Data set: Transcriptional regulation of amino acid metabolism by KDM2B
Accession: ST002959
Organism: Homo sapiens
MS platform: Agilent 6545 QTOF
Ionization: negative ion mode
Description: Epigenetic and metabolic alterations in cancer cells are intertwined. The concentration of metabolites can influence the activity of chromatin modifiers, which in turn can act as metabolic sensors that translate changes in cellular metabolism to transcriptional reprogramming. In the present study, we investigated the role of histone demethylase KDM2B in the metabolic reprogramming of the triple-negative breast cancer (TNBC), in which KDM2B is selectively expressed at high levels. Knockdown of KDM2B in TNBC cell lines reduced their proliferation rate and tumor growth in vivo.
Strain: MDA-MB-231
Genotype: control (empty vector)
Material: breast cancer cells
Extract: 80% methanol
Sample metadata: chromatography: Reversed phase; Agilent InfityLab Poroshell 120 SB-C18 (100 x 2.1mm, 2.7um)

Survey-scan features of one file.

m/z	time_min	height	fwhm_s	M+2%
260.0387	1.49	4.1e4	4	-
785.8278	1.49	3.9e4	3	-
329.9505	1.49	3.8e4	3	-
272.8427	1.50	3.0e5	5	-
270.8457	1.50	2.9e5	4	-
208.8444	1.50	2.9e5	6	-
266.8042	1.50	2.6e5	5	-
216.9277	1.50	2.2e5	7	-
220.8703	1.50	2.0e5	7	-
330.8012	1.50	1.6e5	4	-
278.8299	1.50	1.6e5	6	-
276.8322	1.50	1.3e5	6	-
246.9922	1.50	1.2e5	4	-
388.7593	1.50	8.7e4	5	-
667.8685	1.50	8.6e4	6	-
236.8656	1.50	8.0e4	7	-
284.7747	1.50	6.5e4	5	-
336.7886	1.50	6.2e4	5	-
386.7625	1.50	5.9e4	6	-
364.8778	1.50	5.9e4	7	-
727.8694	1.50	5.3e4	6	-
354.8493	1.50	5.2e4	5	-
346.8177	1.50	5.1e4	5	-
292.8273	1.50	4.9e4	6	-
384.7182	1.50	4.7e4	5	-
662.1035	1.50	4.7e4	3	-
723.8286	1.50	4.6e4	6	-
118.9293	1.50	4.6e4	11	-
294.8242	1.50	4.3e4	8	-
239.0434	1.50	3.8e4	3	-
743.9743	1.50	3.8e4	4	-
446.7182	1.50	3.7e4	3	-
238.9312	1.51	2.9e5	10	-
215.0319	1.51	2.8e5	5	-
134.9421	1.51	2.4e5	6	-
228.9024	1.51	2.4e5	9	-
222.9151	1.51	2.0e5	7	-
274.8868	1.51	1.6e5	6	-
230.8995	1.51	1.5e5	8	-
288.8590	1.51	1.4e5	7	-
